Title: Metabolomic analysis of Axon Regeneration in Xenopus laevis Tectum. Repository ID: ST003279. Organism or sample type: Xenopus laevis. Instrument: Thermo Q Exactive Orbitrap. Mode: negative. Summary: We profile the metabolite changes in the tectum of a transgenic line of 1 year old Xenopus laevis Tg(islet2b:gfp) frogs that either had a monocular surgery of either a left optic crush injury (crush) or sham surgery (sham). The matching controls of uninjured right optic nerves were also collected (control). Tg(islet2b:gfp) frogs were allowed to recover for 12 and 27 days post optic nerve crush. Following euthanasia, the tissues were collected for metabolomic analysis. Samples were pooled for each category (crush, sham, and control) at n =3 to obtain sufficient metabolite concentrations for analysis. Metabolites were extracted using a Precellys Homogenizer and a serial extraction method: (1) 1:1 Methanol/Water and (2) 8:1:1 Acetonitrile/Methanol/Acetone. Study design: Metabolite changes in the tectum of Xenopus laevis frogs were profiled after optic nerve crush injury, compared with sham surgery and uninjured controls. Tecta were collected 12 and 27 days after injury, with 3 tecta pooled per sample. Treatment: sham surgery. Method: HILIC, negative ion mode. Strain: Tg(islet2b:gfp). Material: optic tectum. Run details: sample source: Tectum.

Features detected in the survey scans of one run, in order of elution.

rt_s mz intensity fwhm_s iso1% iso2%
302 414.6118 5.7e3 9 - -
302 285.9089 5.6e3 10 - -
302 424.2110 4.7e3 12 - -
302 456.6739 4.7e3 7 - -
302 300.0315 4.5e3 13 - -
302 164.0040 3.5e3 7 - -
302 247.8902 3.3e3 12 - -
302 197.8887 3.0e3 21 - -
304 188.9327 1.0e4 12 - -
305 84.9499 6.6e4 5 - -
305 105.0182 6.5e4 5 - -
305 177.8442 5.4e4 4 - -
305 179.8413 5.3e4 4 - -
305 126.8800 4.7e4 6 - -
305 203.8440 4.2e4 4 - -
305 92.9268 3.9e4 4 - -
305 180.9724 2.9e4 5 - -
305 189.9311 2.8e4 15 - -
305 161.8491 2.8e4 4 - -
305 211.8305 2.5e4 4 - -
305 94.9239 2.4e4 4 - -
305 305.9635 2.3e4 6 - -
305 307.9609 2.2e4 6 - -
305 104.9527 2.0e4 6 - -
305 265.8512 1.9e4 8 - -
305 108.9008 1.9e4 4 - -
305 137.0082 1.7e4 5 - -
305 232.1091 1.7e4 10 - -
305 217.8598 1.7e4 4 - -
305 135.9701 1.6e4 12 - -
305 168.8748 1.5e4 10 - -
305 208.9342 1.4e4 13 - -
305 423.2075 1.4e4 6 - -
305 432.5828 1.3e4 5 - -
305 434.5797 1.3e4 5 - -
305 125.8719 1.3e4 6 - -
305 260.1408 1.2e4 12 - -
305 181.8385 1.2e4 5 - -
305 118.0036 1.2e4 5 - -
305 187.1065 1.2e4 6 - -
305 127.8690 1.1e4 10 - -
305 159.8593 1.1e4 7 - -
305 436.5770 1.0e4 5 - -
305 105.9593 1.0e4 6 - -
305 789.5170 9.6e3 6 - -
305 248.9606 9.5e3 10 - -
305 298.0967 8.8e3 14 - -
305 87.7255 8.5e3 4 - -
305 210.9313 8.0e3 9 - -
305 284.0811 7.3e3 9 - -
305 293.0895 6.8e3 12 - -
305 345.1836 6.4e3 12 - -
305 275.8799 4.8e3 10 - -
305 239.9130 4.6e3 6 - -
305 144.8928 4.1e3 9 - -
305 199.8347 3.7e3 9 - -
305 159.8780 3.5e3 13 - -
305 387.0787 3.0e3 8 - -
305 209.0702 3.0e3 7 - -
306 174.8643 2.5e4 6 - -
306 184.8859 1.5e4 7 - -
306 87.7233 1.2e4 4 - -
306 186.8830 1.1e4 6 - -
306 246.1249 1.1e4 4 - -
306 237.0994 8.0e3 5 - -
306 409.1916 7.4e3 12 - -
306 395.1761 6.7e3 13 - -
306 91.8758 6.0e3 5 - -
306 131.0353 5.8e3 9 - -
306 594.3228 5.6e3 6 - -
306 368.0842 5.2e3 7 - -
306 993.4962 4.3e3 6 - -
306 87.7280 4.3e3 8 - -
306 231.8181 4.1e3 13 - -
306 245.9888 3.9e3 14 - -
306 110.3571 3.4e3 7 - -
307 110.8979 1.6e4 12 - -
307 87.7265 6.2e3 6 - -
307 231.0709 5.1e3 18 - -
307 183.8477 4.5e3 14 - -
307 227.8943 3.2e3 5 - -
307 130.8744 3.1e3 8 - -
308 177.8649 8.9e3 26 - -
308 186.9176 5.0e3 10 - -
312 135.9700 1.6e4 4 - -
312 261.9803 5.0e3 5 - -
312 184.0190 3.7e3 7 - -
312 167.8360 3.1e3 6 - -
313 190.9279 6.1e4 5 - -
313 157.8714 2.2e4 6 - -
313 272.0093 1.6e4 5 - -
313 244.0958 1.5e4 5 - -
313 391.1894 1.1e4 6 - -
313 182.0220 1.1e4 6 - -
313 264.8613 3.8e3 13 - -
313 254.7628 3.1e3 5 - -
314 118.9297 5.9e4 6 - -
314 148.0065 3.1e4 5 - -
314 221.8003 2.6e4 5 - -
314 120.9268 1.9e4 6 - -
